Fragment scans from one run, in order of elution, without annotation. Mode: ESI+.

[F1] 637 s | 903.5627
(459.217 26%)
(460.225 100%)
(461.231 32%)
(473.235 13%)
(492.253 64%)
(493.257 13%)
(503.245 10%)
(505.221 34%)
(515.245 13%)
(519.239 61%)
(520.244 29%)
(521.250 5%)
(531.240 16%)
(533.255 19%)
(537.249 6%)
(547.262 19%)
(559.234 6%)
(565.247 5%)
(575.273 9%)
(591.259 16%)
(592.263 13%)
(593.278 16%)
(606.281 14%)
(608.256 6%)
(635.287 22%)
(825.531 34%)
(826.531 13%)
(885.548 6%)

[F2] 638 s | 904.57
(459.217 24%)
(460.225 100%)
(461.229 56%)
(462.236 10%)
(473.234 15%)
(492.253 57%)
(493.256 29%)
(505.222 28%)
(506.224 15%)
(515.246 9%)
(519.239 53%)
(520.244 43%)
(521.250 14%)
(531.238 10%)
(533.255 20%)
(534.258 10%)
(547.262 16%)
(548.280 14%)
(575.268 9%)
(592.263 9%)
(593.275 15%)
(594.281 9%)
(606.285 10%)
(607.287 8%)
(635.286 19%)
(636.289 12%)
(825.529 22%)
(826.532 24%)

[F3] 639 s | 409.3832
(67.055 7%)
(69.070 17%)
(81.070 56%)
(83.086 6%)
(93.070 12%)
(95.086 100%)
(97.102 6%)
(105.070 6%)
(107.086 25%)
(109.101 61%)
(111.117 7%)
(119.086 6%)
(121.101 22%)
(123.117 35%)
(133.101 6%)
(135.117 23%)
(137.132 77%)
(147.117 18%)
(149.132 28%)
(161.132 15%)
(163.148 19%)
(175.148 7%)
(177.164 6%)
(191.180 6%)
(203.180 7%)
(215.179 6%)
(257.225 5%)
(271.241 7%)

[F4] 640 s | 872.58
(64.024 7%)
(69.070 2%)
(459.219 12%)
(460.223 12%)
(461.227 7%)
(492.248 4%)
(519.238 4%)
(520.242 5%)
(532.244 3%)
(533.255 100%)
(534.258 54%)
(535.260 7%)
(565.276 3%)
(592.268 28%)
(593.274 78%)
(594.278 41%)
(595.281 5%)

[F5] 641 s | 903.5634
(459.217 22%)
(460.225 100%)
(461.231 31%)
(473.234 14%)
(477.224 4%)
(492.252 63%)
(493.256 12%)
(503.245 6%)
(505.221 31%)
(506.223 6%)
(515.244 8%)
(519.238 57%)
(520.244 27%)
(521.253 5%)
(531.238 6%)
(533.255 18%)
(546.263 6%)
(547.272 21%)
(548.279 9%)
(575.270 10%)
(591.260 7%)
(593.275 15%)
(606.283 13%)
(635.286 20%)
(703.349 5%)
(825.531 20%)
(826.533 7%)
(885.545 5%)

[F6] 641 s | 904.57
(459.218 22%)
(460.225 100%)
(461.230 53%)
(462.235 10%)
(473.235 10%)
(492.252 58%)
(493.256 31%)
(505.221 25%)
(506.224 14%)
(515.244 7%)
(519.239 56%)
(520.244 37%)
(521.247 12%)
(531.241 8%)
(533.254 17%)
(534.258 9%)
(547.272 17%)
(548.279 13%)
(575.267 8%)
(576.273 7%)
(593.275 14%)
(594.281 8%)
(606.283 12%)
(607.288 8%)
(635.287 16%)
(636.292 11%)
(825.534 10%)
(826.534 13%)

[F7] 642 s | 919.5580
(67.055 4%)
(81.070 4%)
(459.216 6%)
(460.223 5%)
(473.233 4%)
(476.259 22%)
(477.259 6%)
(485.234 22%)
(492.248 4%)
(503.244 42%)
(504.250 23%)
(505.251 5%)
(513.228 15%)
(514.232 6%)
(515.244 30%)
(516.245 6%)
(518.228 4%)
(531.239 100%)
(532.243 25%)
(541.225 7%)
(545.251 6%)
(559.234 54%)
(560.237 11%)
(591.260 52%)
(592.265 12%)
(599.263 5%)
(627.258 7%)
(659.284 12%)

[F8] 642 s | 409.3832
(57.071 6%)
(69.070 23%)
(81.070 48%)
(83.086 7%)
(93.070 11%)
(95.086 100%)
(107.086 24%)
(109.101 55%)
(111.117 7%)
(121.101 27%)
(123.117 31%)
(133.101 5%)
(135.117 24%)
(137.132 54%)
(147.117 6%)
(149.132 26%)
(161.132 14%)
(163.148 15%)
(175.149 14%)
(177.164 10%)
(189.164 6%)
(191.180 13%)
(201.164 5%)
(203.179 12%)
(215.180 5%)
(229.195 6%)
(231.211 5%)
(409.385 5%)

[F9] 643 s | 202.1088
(68.050 3%)
(79.029 4%)
(93.045 6%)
(119.061 3%)
(120.056 13%)
(121.064 4%)
(134.071 4%)
(161.082 100%)
(162.088 5%)
(175.097 2%)
(179.093 6%)
(202.109 11%)

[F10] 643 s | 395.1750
(81.070 3%)
(95.086 4%)
(98.097 100%)
(99.100 3%)
(182.154 18%)
(294.090 2%)
(311.117 55%)
(312.120 7%)

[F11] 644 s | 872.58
(69.070 2%)
(81.070 3%)
(93.070 3%)
(95.086 3%)
(107.086 2%)
(109.101 2%)
(459.219 15%)
(460.221 11%)
(461.229 5%)
(492.248 2%)
(519.234 3%)
(520.242 3%)
(532.245 3%)
(533.254 100%)
(534.257 52%)
(535.256 6%)
(560.239 3%)
(592.267 27%)
(593.273 81%)
(594.279 44%)
(595.277 5%)

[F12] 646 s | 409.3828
(57.070 8%)
(69.070 20%)
(81.070 56%)
(83.086 10%)
(93.070 10%)
(95.086 100%)
(97.101 10%)
(107.086 25%)
(109.101 66%)
(111.117 12%)
(119.085 10%)
(121.101 29%)
(123.117 36%)
(133.101 12%)
(135.117 24%)
(137.132 64%)
(147.116 11%)
(149.132 27%)
(161.133 10%)
(163.148 18%)
(175.148 10%)
(177.163 9%)
(189.163 8%)
(191.179 13%)
(203.179 14%)
(205.195 8%)
(271.241 11%)
(409.383 9%)

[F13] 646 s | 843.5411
(69.070 2%)
(83.086 2%)
(477.266 5%)
(491.206 8%)
(492.212 4%)
(493.259 3%)
(501.230 2%)
(503.244 100%)
(504.247 19%)
(521.255 27%)
(522.257 6%)
(537.250 6%)
(565.244 35%)
(566.247 6%)

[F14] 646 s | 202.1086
(68.050 2%)
(79.029 6%)
(93.045 6%)
(114.957 2%)
(120.056 16%)
(121.064 5%)
(159.117 2%)
(161.082 100%)
(162.087 5%)
(179.093 6%)
(202.108 12%)

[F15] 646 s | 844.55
(69.070 4%)
(81.070 3%)
(83.086 2%)
(477.265 5%)
(478.265 3%)
(491.204 6%)
(492.210 6%)
(503.244 100%)
(504.247 51%)
(505.252 5%)
(521.255 28%)
(522.258 15%)
(537.250 6%)
(538.253 3%)
(565.244 31%)
(566.247 17%)
(567.251 2%)

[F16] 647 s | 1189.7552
(459.217 4%)
(460.223 2%)
(519.239 4%)
(520.242 2%)
(531.240 2%)
(533.254 61%)
(534.257 11%)
(592.268 45%)
(593.275 100%)
(594.279 15%)
(871.573 5%)

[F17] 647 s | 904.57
(459.217 41%)
(460.222 31%)
(461.231 13%)
(473.234 85%)
(474.237 46%)
(487.250 34%)
(488.254 15%)
(492.248 8%)
(503.244 24%)
(504.248 15%)
(515.244 80%)
(516.247 41%)
(519.240 12%)
(521.250 7%)
(531.240 12%)
(532.240 9%)
(533.251 9%)
(547.274 28%)
(548.276 18%)
(575.265 100%)
(576.269 60%)
(577.265 9%)
(601.282 20%)
(602.283 14%)
(661.304 20%)
(662.310 11%)
(825.535 17%)
(826.535 17%)

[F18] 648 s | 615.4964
(69.070 63%)
(81.070 72%)
(83.086 65%)
(89.060 100%)
(95.086 90%)
(107.086 63%)
(109.101 81%)
(121.101 49%)
(133.087 49%)
(135.116 43%)
(151.076 66%)
(153.091 64%)
(186.856 48%)
(313.273 94%)
(411.022 43%)
(509.916 47%)

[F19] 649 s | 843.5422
(69.070 3%)
(477.265 5%)
(491.206 8%)
(492.211 6%)
(493.266 3%)
(501.229 2%)
(503.244 100%)
(504.247 20%)
(521.254 30%)
(522.257 6%)
(537.250 6%)
(565.244 34%)
(566.247 7%)

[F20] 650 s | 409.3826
(69.070 17%)
(81.070 56%)
(83.086 6%)
(93.070 7%)
(95.086 100%)
(97.101 5%)
(107.086 21%)
(109.101 50%)
(111.117 6%)
(119.086 13%)
(121.101 35%)
(123.117 25%)
(135.117 27%)
(137.132 62%)
(147.117 7%)
(149.132 30%)
(159.118 5%)
(161.132 8%)
(163.148 19%)
(175.147 7%)
(177.164 5%)
(187.148 5%)
(189.164 5%)
(217.195 12%)
(231.210 6%)
(271.240 5%)
(308.806 6%)
(409.381 5%)

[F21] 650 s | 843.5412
(69.070 3%)
(83.086 2%)
(420.232 2%)
(475.246 2%)
(477.264 5%)
(478.269 3%)
(491.206 8%)
(492.211 7%)
(493.270 3%)
(503.244 100%)
(504.247 51%)
(505.249 5%)
(521.254 29%)
(522.257 17%)
(537.250 6%)
(538.251 4%)
(565.244 31%)
(566.247 19%)
(567.251 2%)

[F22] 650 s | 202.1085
(68.050 2%)
(79.030 4%)
(93.045 4%)
(119.060 2%)
(120.056 18%)
(121.064 4%)
(134.071 3%)
(161.082 100%)
(162.086 4%)
(175.097 2%)
(179.093 4%)
(202.108 12%)

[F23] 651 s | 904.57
(459.217 40%)
(460.223 24%)
(461.229 10%)
(473.233 85%)
(474.237 40%)
(487.250 37%)
(488.255 20%)
(492.259 7%)
(493.256 6%)
(503.245 11%)
(504.246 6%)
(515.245 67%)
(516.247 40%)
(517.256 7%)
(519.236 9%)
(520.238 7%)
(531.237 6%)
(543.237 5%)
(547.273 25%)
(548.276 14%)
(575.266 100%)
(576.269 56%)
(577.268 7%)
(601.281 14%)
(602.285 11%)
(661.304 17%)
(662.304 10%)
(826.520 5%)

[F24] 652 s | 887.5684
(459.217 52%)
(460.223 26%)
(461.230 13%)
(473.234 41%)
(485.236 11%)
(487.251 21%)
(503.245 29%)
(515.245 44%)
(517.262 14%)
(519.235 16%)
(531.238 38%)
(532.242 12%)
(533.255 68%)
(534.260 19%)
(547.264 13%)
(549.249 23%)
(550.253 11%)
(559.233 21%)
(575.265 41%)
(591.261 21%)
(592.267 18%)
(593.275 91%)
(594.277 20%)
(609.274 19%)
(809.536 21%)
(827.546 100%)
(828.549 43%)
(887.566 84%)

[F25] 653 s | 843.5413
(69.071 2%)
(477.266 4%)
(491.207 8%)
(492.213 6%)
(493.266 3%)
(501.228 2%)
(503.244 100%)
(504.248 20%)
(521.255 29%)
(522.258 6%)
(537.250 6%)
(565.245 32%)
(566.248 7%)

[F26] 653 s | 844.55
(69.070 4%)
(420.232 2%)
(475.249 2%)
(477.265 6%)
(478.269 2%)
(491.206 9%)
(492.211 7%)
(493.259 3%)
(503.244 100%)
(504.247 49%)
(505.250 5%)
(521.254 29%)
(522.257 16%)
(537.250 7%)
(538.250 3%)
(565.244 31%)
(566.247 18%)
(567.249 2%)

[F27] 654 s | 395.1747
(57.071 4%)
(63.926 6%)
(63.930 7%)
(81.070 2%)
(98.097 100%)
(99.100 2%)
(182.153 16%)
(311.117 55%)
(312.117 6%)
(395.170 3%)

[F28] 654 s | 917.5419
(67.055 3%)
(69.070 13%)
(81.070 3%)
(83.086 4%)
(95.086 3%)
(465.190 6%)
(479.206 10%)
(480.217 8%)
(491.244 9%)
(507.236 10%)
(508.243 12%)
(517.223 94%)
(518.228 24%)
(524.240 9%)
(535.234 38%)
(536.233 7%)
(551.229 40%)
(552.236 100%)
(553.236 16%)
(561.212 34%)
(562.218 13%)
(579.223 32%)
(580.225 6%)
(593.235 10%)
(611.250 7%)
(620.217 7%)
(621.230 16%)
(689.514 4%)

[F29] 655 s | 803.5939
(63.979 46%)
(67.055 4%)
(81.070 7%)
(109.101 4%)
(110.909 3%)
(111.861 3%)
(187.036 100%)
(287.305 3%)
(334.150 4%)
(596.265 4%)
(639.543 12%)

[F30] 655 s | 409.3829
(69.070 10%)
(81.070 72%)
(83.086 6%)
(93.070 7%)
(95.086 100%)
(97.102 5%)
(105.070 8%)
(107.086 27%)
(109.101 58%)
(119.086 7%)
(121.101 27%)
(123.117 29%)
(133.101 8%)
(135.117 28%)
(137.132 66%)
(147.117 7%)
(149.132 21%)
(161.132 8%)
(163.148 20%)
(175.148 10%)
(177.163 6%)
(189.163 8%)
(191.180 7%)
(203.179 7%)
(205.196 6%)
(215.179 7%)
(217.195 6%)
(271.243 6%)

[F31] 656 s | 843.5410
(69.070 2%)
(475.247 2%)
(477.264 6%)
(491.206 7%)
(492.212 6%)
(493.265 3%)
(503.244 100%)
(504.247 21%)
(521.255 29%)
(522.258 6%)
(537.251 6%)
(565.245 35%)
(566.248 6%)

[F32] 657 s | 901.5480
(69.070 4%)
(83.086 3%)
(97.102 2%)
(473.191 4%)
(499.213 23%)
(500.224 4%)
(501.235 4%)
(516.216 3%)
(517.224 22%)
(518.228 6%)
(527.208 5%)
(529.224 22%)
(530.228 5%)
(535.236 6%)
(545.219 100%)
(546.221 19%)
(555.202 7%)
(561.214 3%)
(562.219 3%)
(563.225 5%)
(573.213 27%)
(574.216 5%)
(577.243 2%)
(605.240 12%)
(606.243 3%)

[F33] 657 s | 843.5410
(69.070 4%)
(71.086 2%)
(83.086 2%)
(477.266 6%)
(478.267 2%)
(491.206 9%)
(492.211 7%)
(493.272 3%)
(503.244 100%)
(504.247 51%)
(505.251 5%)
(521.255 28%)
(522.258 16%)
(537.250 5%)
(538.251 3%)
(565.245 33%)
(566.248 18%)
(567.250 2%)

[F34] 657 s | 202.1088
(79.030 4%)
(93.045 4%)
(95.061 3%)
(114.956 2%)
(119.061 4%)
(120.056 15%)
(134.071 4%)
(161.082 100%)
(162.088 5%)
(179.093 6%)
(202.109 11%)

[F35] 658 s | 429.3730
(57.071 14%)
(69.070 8%)
(71.086 14%)
(81.070 5%)
(83.086 2%)
(85.102 6%)
(95.086 7%)
(97.102 5%)
(109.101 6%)
(121.101 3%)
(149.096 9%)
(163.112 13%)
(164.083 9%)
(165.091 100%)
(166.095 7%)
(175.112 3%)
(177.091 12%)
(177.127 2%)
(191.107 12%)
(205.122 14%)
(219.139 4%)
(233.153 5%)
(311.294 13%)

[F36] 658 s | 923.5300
(81.070 3%)
(333.203 3%)
(523.210 3%)
(525.225 3%)
(551.205 100%)
(552.208 21%)
(569.218 7%)
(585.209 6%)
(586.216 4%)
(595.196 24%)
(596.199 3%)
(601.241 5%)
(627.226 4%)
(645.231 9%)
(646.234 2%)
(667.457 5%)

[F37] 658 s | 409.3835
(57.071 7%)
(67.055 7%)
(69.070 18%)
(81.070 52%)
(83.086 7%)
(93.070 7%)
(95.086 100%)
(105.070 5%)
(107.086 21%)
(109.101 53%)
(119.086 13%)
(121.101 29%)
(123.117 32%)
(133.101 12%)
(135.117 20%)
(137.132 55%)
(147.117 13%)
(149.133 28%)
(161.132 14%)
(163.148 15%)
(177.163 7%)
(187.147 6%)
(189.164 13%)
(191.179 6%)
(203.180 11%)
(231.210 11%)
(271.242 7%)
(409.381 12%)

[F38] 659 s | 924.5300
(67.055 3%)
(81.070 5%)
(95.086 3%)
(523.208 4%)
(525.222 3%)
(551.205 100%)
(552.209 58%)
(553.211 5%)
(569.216 7%)
(570.215 4%)
(585.209 6%)
(586.220 5%)
(595.195 20%)
(596.198 11%)
(601.240 6%)
(602.240 4%)
(627.217 3%)
(645.233 8%)
(646.232 5%)
(667.452 4%)

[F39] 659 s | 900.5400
(69.070 4%)
(83.086 3%)
(471.219 2%)
(473.194 4%)
(489.191 2%)
(499.213 23%)
(500.179 2%)
(501.235 4%)
(516.216 3%)
(517.224 28%)
(518.232 2%)
(527.208 5%)
(529.224 23%)
(535.235 6%)
(545.219 100%)
(555.202 8%)
(561.213 8%)
(562.219 4%)
(563.229 5%)
(573.213 27%)
(577.245 3%)
(593.239 3%)
(605.239 13%)
(621.233 2%)

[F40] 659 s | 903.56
(69.070 6%)
(460.225 4%)
(474.196 5%)
(499.212 17%)
(500.217 24%)
(501.228 9%)
(502.238 4%)
(517.223 15%)
(518.227 22%)
(519.234 9%)
(528.212 6%)
(529.223 16%)
(530.226 24%)
(531.232 8%)
(536.239 5%)
(545.218 55%)
(546.222 100%)
(547.223 30%)
(555.203 5%)
(556.206 8%)
(563.226 5%)
(564.232 5%)
(573.213 14%)
(574.216 27%)
(575.217 10%)
(605.239 6%)
(606.241 12%)
(607.245 4%)

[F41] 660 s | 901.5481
(69.070 4%)
(83.086 3%)
(97.102 2%)
(471.219 3%)
(473.192 4%)
(489.230 2%)
(499.213 24%)
(500.212 4%)
(501.238 4%)
(516.216 3%)
(517.224 25%)
(518.228 6%)
(527.209 5%)
(529.224 25%)
(530.228 4%)
(535.235 6%)
(545.219 100%)
(546.222 21%)
(555.203 7%)
(561.212 3%)
(562.218 4%)
(563.229 5%)
(573.214 26%)
(574.217 6%)
(577.244 3%)
(605.239 13%)
(606.243 3%)

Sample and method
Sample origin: Euphorbiaceae
Acquired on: Q-Exactive Plus
Study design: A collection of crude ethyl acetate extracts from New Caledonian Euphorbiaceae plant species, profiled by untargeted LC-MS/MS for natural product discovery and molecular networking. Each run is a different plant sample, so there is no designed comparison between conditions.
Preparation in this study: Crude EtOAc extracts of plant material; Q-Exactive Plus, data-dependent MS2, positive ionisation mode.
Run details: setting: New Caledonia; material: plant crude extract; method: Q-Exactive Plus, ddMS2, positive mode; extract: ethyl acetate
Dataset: New Caledonian Euphorbiaceae part1
